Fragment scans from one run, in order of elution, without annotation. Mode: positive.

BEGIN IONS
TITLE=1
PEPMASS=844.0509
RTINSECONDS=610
842.0049 38
689.6450 39
659.6065 230
658.5812 25
601.5219 55
587.4960 24
575.5049 42
573.4850 87
547.4702 29
185.0782 43
184.0732 999
123.1169 22
END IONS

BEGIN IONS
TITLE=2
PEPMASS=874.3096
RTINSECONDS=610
857.7491 120
856.7457 303
838.7344 38
603.5263 109
602.5215 525
601.5157 311
600.5062 507
599.5029 210
578.5207 46
577.5101 221
576.5051 999
575.5010 588
574.4908 487
573.4875 240
263.2372 33
END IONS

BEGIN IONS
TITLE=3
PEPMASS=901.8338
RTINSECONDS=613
898.9044 44
884.7659 760
883.7615 42
866.7557 78
606.5430 52
605.5391 67
604.5269 806
603.5235 952
602.5160 999
601.5097 796
600.5053 384
599.5019 90
340.2910 23
339.2824 26
265.2466 25
264.2400 27
263.2357 28
184.0733 84
END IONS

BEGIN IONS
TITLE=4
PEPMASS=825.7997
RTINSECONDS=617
808.7349 25
580.5267 278
579.5235 273
578.5194 141
577.5157 35
554.5111 265
553.5082 342
552.4969 932
551.4932 999
550.4896 516
549.4843 134
526.4788 167
525.4760 236
524.4725 148
523.4699 46
END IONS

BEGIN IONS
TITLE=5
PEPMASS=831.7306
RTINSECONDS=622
831.7363 999
813.7203 145
744.5576 45
730.5775 44
716.6509 43
690.6513 226
603.5282 57
577.5597 22
577.5174 241
575.5541 50
575.5013 859
573.5008 22
551.5009 664
549.4897 155
536.5143 22
501.4728 23
355.0709 41
313.2745 77
263.2367 64
245.2285 26
184.0744 75
END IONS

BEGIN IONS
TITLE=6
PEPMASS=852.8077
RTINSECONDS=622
835.7613 26
606.5421 35
581.5300 82
580.5325 96
579.5172 890
578.5129 999
577.5091 627
576.5070 191
575.5103 30
555.5131 130
554.5123 242
553.5098 373
552.5046 289
551.4955 144
265.2495 21
263.2350 23
END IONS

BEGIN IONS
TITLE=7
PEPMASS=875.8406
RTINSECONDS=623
872.9914 69
858.7574 522
840.7484 91
604.5321 379
603.5333 230
602.5184 977
601.5145 714
578.5175 861
577.5139 661
576.5025 999
575.4990 741
574.4890 89
573.4867 46
340.2923 25
339.2892 36
313.2731 48
266.2556 26
265.2520 52
264.2399 44
263.2362 95
245.2259 28
239.2362 32
END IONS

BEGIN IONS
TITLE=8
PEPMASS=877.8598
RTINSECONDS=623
874.9935 38
860.7676 274
842.7527 43
606.5427 112
605.5399 123
604.5287 803
603.5253 836
602.5219 427
601.5184 92
580.5272 519
579.5242 681
578.5155 999
577.5103 929
576.5056 509
575.5004 147
265.2473 25
264.2397 27
263.2373 21
END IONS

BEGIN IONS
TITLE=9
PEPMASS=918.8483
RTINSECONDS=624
918.8456 700
615.8969 50
614.8943 839
613.8908 999
612.8824 92
88.1135 155
END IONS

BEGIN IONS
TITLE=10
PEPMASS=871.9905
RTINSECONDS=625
868.9280 62
854.7479 40
854.7166 62
600.5188 51
600.4995 92
589.5244 65
576.5087 69
575.5031 57
574.5070 49
574.4809 129
573.4956 54
185.0792 104
184.0732 999
END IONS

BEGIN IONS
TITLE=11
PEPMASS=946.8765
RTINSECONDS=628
946.8759 999
943.8447 6
102.1289 100
89.1158 6
88.1139 279
END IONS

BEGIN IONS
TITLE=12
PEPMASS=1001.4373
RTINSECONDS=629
1001.4436 228
941.7703 116
919.7582 41
914.7462 59
900.7390 999
886.7530 32
886.7181 47
872.7422 24
704.6331 22
603.5530 21
577.5120 23
576.5072 22
184.0745 41
116.1441 69
102.1276 38
END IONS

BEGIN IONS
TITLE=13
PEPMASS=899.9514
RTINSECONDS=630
883.7715 52
882.7568 433
864.7606 41
628.5344 46
627.5204 40
618.5352 35
603.5270 152
602.5174 999
601.5172 651
600.5045 704
599.5016 377
590.5216 82
578.5300 38
184.0727 183
END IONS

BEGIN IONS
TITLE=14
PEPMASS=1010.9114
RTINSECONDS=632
1010.9043 999
993.7597 37
909.8064 35
876.7949 77
852.7630 34
851.7576 17
850.8043 8
641.4674 15
604.5463 36
578.5289 58
577.5143 28
551.5366 27
551.4985 7
551.4769 14
102.8645 12
102.1293 89
100.1139 10
END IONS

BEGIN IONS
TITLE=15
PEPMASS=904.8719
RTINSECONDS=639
901.9295 50
887.7944 314
869.7838 47
631.5579 104
630.5515 56
607.5534 517
606.5513 496
605.5394 999
604.5345 895
603.5264 797
602.5201 559
601.5175 209
579.5234 23
578.5205 23
577.5125 77
576.5055 46
575.5013 28
340.2929 21
339.2889 23
266.2558 24
265.2515 37
263.2367 25
END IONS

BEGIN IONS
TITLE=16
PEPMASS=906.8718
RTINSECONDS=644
903.9420 28
889.8132 89
633.5724 157
632.5679 112
631.5591 38
609.5715 27
608.5651 26
607.5561 999
606.5533 948
605.5443 869
604.5375 598
603.5352 186
579.5245 120
578.5220 125
577.5160 50
END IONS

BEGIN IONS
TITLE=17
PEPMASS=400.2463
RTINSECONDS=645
383.2981 105
383.2726 79
271.1724 177
271.1441 99
102.1298 81
88.1136 999
57.0734 30
END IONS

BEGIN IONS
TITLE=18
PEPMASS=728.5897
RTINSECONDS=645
710.5521 39
587.5387 28
390.2772 522
339.2896 999
292.2992 35
END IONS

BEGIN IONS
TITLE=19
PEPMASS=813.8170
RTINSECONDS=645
813.8138 999
811.2051 12
795.6840 82
740.7264 43
674.6841 18
633.6303 14
628.5291 11
264.2694 10
184.0730 492
END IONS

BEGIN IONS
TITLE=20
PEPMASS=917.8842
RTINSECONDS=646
900.8012 161
882.8000 33
646.5807 23
644.5643 24
630.5527 38
629.5522 22
620.5676 589
619.5654 292
618.5515 999
617.5490 501
616.5356 141
615.5326 66
606.5508 31
604.5352 377
603.5330 214
602.5203 515
601.5175 277
590.5178 40
589.5131 20
END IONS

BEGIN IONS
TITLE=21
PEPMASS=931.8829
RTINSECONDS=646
928.8704 21
914.8240 116
634.5845 59
633.5817 27
632.5683 999
631.5651 591
630.5526 58
629.5526 26
604.5374 663
603.5336 399
602.5205 33
265.2533 21
END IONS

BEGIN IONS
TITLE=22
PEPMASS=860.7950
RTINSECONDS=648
860.7842 999
852.8261 19
843.7792 154
675.6233 199
603.5306 444
601.5198 139
589.5508 94
589.5109 27
587.5314 202
587.4866 25
579.5323 28
577.5166 124
575.5019 114
573.4807 50
565.5536 76
563.5348 559
561.5261 307
559.4996 23
537.5219 51
186.0802 19
185.0732 33
184.0726 159
END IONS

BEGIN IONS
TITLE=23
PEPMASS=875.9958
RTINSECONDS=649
872.9728 29
858.7585 145
840.7556 37
788.6151 90
760.5952 22
690.6445 81
604.5387 218
603.5315 107
602.5212 769
601.5173 328
578.5210 624
577.5179 308
576.5066 999
575.5040 502
574.4941 22
185.0748 26
184.0723 98
END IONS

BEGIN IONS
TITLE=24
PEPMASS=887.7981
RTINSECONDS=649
883.7866 61
883.7526 38
870.8025 145
869.7938 76
786.6011 54
631.5793 49
614.5569 54
607.5658 101
605.5458 999
603.5334 605
600.5046 52
592.5756 54
591.5688 31
590.5580 273
589.5428 144
588.5439 138
587.5379 46
577.5146 54
538.5331 43
529.4962 44
185.0769 39
184.0726 324
END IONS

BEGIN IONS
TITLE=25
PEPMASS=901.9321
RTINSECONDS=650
884.7778 167
604.5371 489
603.5342 289
602.5207 999
601.5172 539
600.5115 34
185.0765 40
184.0732 335
END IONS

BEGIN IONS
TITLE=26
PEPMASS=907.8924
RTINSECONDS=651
904.9355 33
890.8151 58
634.5787 110
633.5727 92
632.5684 28
610.5722 88
609.5701 124
608.5604 688
607.5566 770
606.5482 999
605.5424 742
604.5366 331
603.5327 70
580.5305 30
579.5244 41
578.5181 97
577.5133 60
576.5039 21
59.0640 62
END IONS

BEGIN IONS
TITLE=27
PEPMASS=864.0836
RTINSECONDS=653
846.7982 205
606.5446 58
605.5376 81
604.5355 137
603.5392 49
592.5713 54
591.5697 21
590.5566 663
589.5553 255
578.5207 167
577.5201 82
576.5001 31
566.5555 79
565.5614 36
564.5425 999
563.5356 571
562.5243 30
END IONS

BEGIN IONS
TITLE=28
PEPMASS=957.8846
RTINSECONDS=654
940.8369 549
922.8271 58
872.7749 164
686.6133 59
684.5983 64
662.6138 68
661.6112 43
660.5988 999
659.5963 449
658.5837 544
657.5819 225
656.5653 55
632.5680 55
630.5540 150
629.5492 90
604.5380 46
602.5204 382
601.5170 221
600.5057 346
599.5010 190
574.4874 62
573.4857 38
END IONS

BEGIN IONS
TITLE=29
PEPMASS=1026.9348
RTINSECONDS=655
1026.9349 999
1009.8491 27
966.7413 24
944.7939 6
941.7930 19
941.7254 10
925.8170 17
925.7899 21
924.8077 6
868.8109 16
798.7881 9
771.5880 7
601.5235 6
100.1116 21
88.1140 43
END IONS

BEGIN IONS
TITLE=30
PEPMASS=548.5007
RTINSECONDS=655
531.4808 197
531.4556 84
489.2626 54
475.4204 999
471.2171 79
451.3687 78
419.3603 740
419.3397 96
317.1076 22
205.1174 35
167.0836 79
167.0701 270
163.1167 140
149.0729 97
149.0608 408
107.0621 76
107.0498 217
102.1294 214
88.1227 34
88.1141 186
END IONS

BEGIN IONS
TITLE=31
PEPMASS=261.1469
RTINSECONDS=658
244.0807 100
242.9784 149
201.0574 136
200.9358 181
160.0325 40
159.9995 202
159.0331 181
159.0004 40
141.0319 57
141.0031 114
140.0076 113
99.9769 32
98.9762 999
88.1137 60
56.9703 96
END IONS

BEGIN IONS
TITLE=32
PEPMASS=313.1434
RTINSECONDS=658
313.1412 156
226.1600 41
205.0876 194
184.1077 37
149.0257 999
121.0309 60
91.0558 407
END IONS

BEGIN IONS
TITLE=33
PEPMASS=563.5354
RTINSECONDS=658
563.5402 999
561.7808 26
183.2221 10
99.1164 11
97.0992 11
89.1181 17
88.1146 65
57.0761 6
END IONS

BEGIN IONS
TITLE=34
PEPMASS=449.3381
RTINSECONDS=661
449.3377 999
431.1208 32
389.2135 45
306.1121 13
88.1123 62
59.0639 610
END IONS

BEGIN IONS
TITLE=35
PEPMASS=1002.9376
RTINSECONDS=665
1002.9418 999
990.8909 22
990.8491 43
943.7681 34
925.8101 17
901.8028 29
901.7601 25
901.7297 26
603.5274 7
184.0775 13
100.1143 27
88.1135 69
59.0648 11
END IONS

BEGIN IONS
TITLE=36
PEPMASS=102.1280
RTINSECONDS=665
102.1295 999
74.0984 75
72.0837 21
60.0846 402
60.0482 348
58.0683 117
57.0737 13
53.0054 13
END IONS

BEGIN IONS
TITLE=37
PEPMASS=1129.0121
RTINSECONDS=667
1129.0071 999
1111.9785 47
857.7538 43
855.7414 436
837.7285 14
831.7413 55
829.7230 90
603.5332 43
601.5176 75
599.4993 61
577.5169 93
575.4991 231
573.4864 111
551.4970 16
549.4842 21
547.4672 12
END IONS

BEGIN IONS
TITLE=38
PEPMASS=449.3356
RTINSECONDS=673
449.3349 999
362.2116 12
354.9420 24
287.0018 11
239.1433 14
102.1314 27
88.1129 24
84.0833 9
59.0630 427
END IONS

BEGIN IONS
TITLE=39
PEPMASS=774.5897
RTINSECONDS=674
774.6013 999
757.5641 12
756.5489 17
731.5105 18
677.4512 11
659.6018 168
633.5809 66
633.5188 15
633.4880 7
589.5565 10
589.5314 8
492.3479 6
390.2776 17
385.2710 53
339.2890 75
338.3094 15
313.2667 11
184.0730 143
END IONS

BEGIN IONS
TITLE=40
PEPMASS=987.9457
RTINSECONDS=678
970.8879 212
900.7403 37
716.6584 27
714.6483 51
690.6448 837
689.6417 388
688.6298 999
687.6255 499
686.6115 69
660.6042 29
630.5507 28
604.5367 149
603.5342 95
602.5206 693
601.5169 447
576.5089 38
575.5032 27
END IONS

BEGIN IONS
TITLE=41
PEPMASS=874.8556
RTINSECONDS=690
857.7559 135
839.7465 24
689.6431 528
603.6038 31
603.5341 237
601.5187 741
577.5178 650
576.5066 35
575.5695 25
575.5017 999
574.4955 22
573.4891 28
263.2361 22
185.0754 51
184.0734 218
END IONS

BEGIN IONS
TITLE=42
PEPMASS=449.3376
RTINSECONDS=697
449.3380 999
348.1942 12
102.1316 23
89.1192 9
88.1112 8
59.0625 326
END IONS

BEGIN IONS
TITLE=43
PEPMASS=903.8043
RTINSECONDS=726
903.8174 999
886.7945 48
845.6825 43
816.6409 25
718.6808 19
623.5007 28
621.4828 23
606.5513 72
605.5440 48
604.5363 651
603.5343 350
602.5223 87
601.5193 53
184.0730 16
END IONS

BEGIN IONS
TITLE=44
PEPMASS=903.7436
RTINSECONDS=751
903.7366 999
886.7920 32
845.6854 33
816.6339 15
718.6836 12
630.5467 11
623.4958 12
606.5557 34
605.5421 26
604.5360 352
603.5343 188
602.5227 43
601.5221 30
184.0752 9
END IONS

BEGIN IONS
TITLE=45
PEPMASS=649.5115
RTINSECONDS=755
649.5040 320
562.4004 999
88.1134 141
END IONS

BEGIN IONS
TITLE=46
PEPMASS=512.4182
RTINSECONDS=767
512.4144 999
495.3994 36
495.3808 77
430.2437 33
411.1972 13
351.1299 15
327.2033 343
283.1753 11
221.1363 14
177.1121 41
133.0863 76
102.1291 16
89.0611 29
88.1137 37
END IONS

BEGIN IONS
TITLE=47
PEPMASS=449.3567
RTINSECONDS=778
102.1279 43
88.1136 22
59.0631 999
END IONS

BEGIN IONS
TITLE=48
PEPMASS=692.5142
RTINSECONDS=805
675.4916 28
577.5179 999
END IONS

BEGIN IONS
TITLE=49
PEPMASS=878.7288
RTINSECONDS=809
878.7252 999
875.9698 8
820.6522 8
819.6888 8
819.6092 10
818.5437 8
818.4932 13
818.4216 12
815.5062 8
791.6058 9
695.6398 9
693.6448 9
689.6498 15
622.4989 10
605.5400 79
604.5375 36
603.5592 9
603.5311 8
580.5305 8
579.5284 85
578.5209 50
577.5168 73
END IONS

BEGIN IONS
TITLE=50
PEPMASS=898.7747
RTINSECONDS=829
881.7584 317
838.6711 47
838.6026 39
811.5948 33
713.6437 200
603.5336 63
601.5164 999
599.5027 665
208.0007 31
184.0721 172
END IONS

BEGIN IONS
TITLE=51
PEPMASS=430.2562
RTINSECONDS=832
369.9467 110
344.9799 190
321.2057 29
264.9567 27
262.9798 126
102.1285 999
88.1139 658
60.0832 25
END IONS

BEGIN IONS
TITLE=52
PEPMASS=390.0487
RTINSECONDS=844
373.2270 235
355.2866 516
355.0725 286
349.0609 227
329.9581 470
329.8867 221
329.8590 525
307.1281 160
294.9170 600
284.9041 205
276.8934 354
271.9437 150
264.0246 99
149.0177 111
107.9680 174
102.1284 231
88.1133 999
END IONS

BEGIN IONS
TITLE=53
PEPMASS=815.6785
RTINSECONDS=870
813.0727 48
797.7066 30
756.5007 61
746.5134 43
728.5557 139
661.6315 27
630.5577 42
587.5403 27
390.2815 27
339.2894 39
185.0762 47
184.0729 999
END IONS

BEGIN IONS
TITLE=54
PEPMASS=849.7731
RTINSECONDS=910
849.7728 999
832.7304 14
789.5239 13
789.4932 35
762.5972 73
664.6332 26
662.5986 12
604.5363 35
578.5208 149
577.5186 73
576.5070 410
575.5016 199
552.5045 105
551.5060 58
550.4915 136
549.4860 78
184.0723 12
END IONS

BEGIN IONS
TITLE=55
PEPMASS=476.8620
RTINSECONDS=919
133.0855 409
102.1265 179
88.1131 999
END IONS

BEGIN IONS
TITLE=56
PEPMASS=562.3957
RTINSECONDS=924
562.4016 999
504.2033 15
477.1579 15
102.1282 22
88.1137 190
END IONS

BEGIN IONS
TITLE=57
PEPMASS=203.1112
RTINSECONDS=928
162.0044 95
143.0549 999
143.0325 60
143.0189 52
142.9743 60
102.1285 668
102.0935 157
101.9506 340
101.0096 620
82.9988 750
71.9558 21
60.0468 58
END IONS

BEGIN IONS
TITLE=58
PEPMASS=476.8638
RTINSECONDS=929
459.2775 651
417.1066 828
416.9601 724
398.9693 405
398.9467 405
372.9280 783
356.9595 479
356.9334 191
347.9998 378
345.1227 377
269.0485 332
263.0217 329
222.0857 151
102.1309 307
88.1148 999
59.0562 701
END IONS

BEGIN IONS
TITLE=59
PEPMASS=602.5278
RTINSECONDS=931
585.3751 45
585.3290 134
555.2693 196
543.2833 115
542.9044 129
542.2845 158
542.2064 57
537.2584 57
525.9077 156
525.2154 339
507.1371 56
482.2052 81
417.2526 50
416.2595 189
413.2719 56
413.2568 56
385.3191 121
384.3307 60
384.3106 67
212.1172 391
133.0824 78
88.1133 999
END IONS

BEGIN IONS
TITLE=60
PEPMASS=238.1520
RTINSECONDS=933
238.1544 699
221.1555 104
221.1187 21
203.0928 36
196.1449 196
196.1079 93
179.1537 39
179.1059 24
179.0832 24
159.9946 23
154.0975 103
137.0717 29
137.0329 46
112.0524 65
109.0404 21
98.9762 86
88.1136 999
84.0828 77
END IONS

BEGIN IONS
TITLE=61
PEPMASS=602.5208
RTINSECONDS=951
585.4451 47
555.2776 34
537.2535 34
525.9161 34
525.2208 123
417.2542 30
212.1431 21
212.1201 209
102.1257 30
88.1134 999
END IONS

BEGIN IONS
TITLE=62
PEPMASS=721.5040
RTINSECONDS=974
661.2468 25
623.5026 113
606.5534 999
605.5381 35
184.0734 39
59.0637 45
END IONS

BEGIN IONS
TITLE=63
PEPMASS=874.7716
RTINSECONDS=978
874.7799 873
857.7600 46
689.6422 999
603.5320 75
601.5186 227
577.5158 188
575.5037 306
185.0759 22
184.0732 104
END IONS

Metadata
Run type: pooled QC
Data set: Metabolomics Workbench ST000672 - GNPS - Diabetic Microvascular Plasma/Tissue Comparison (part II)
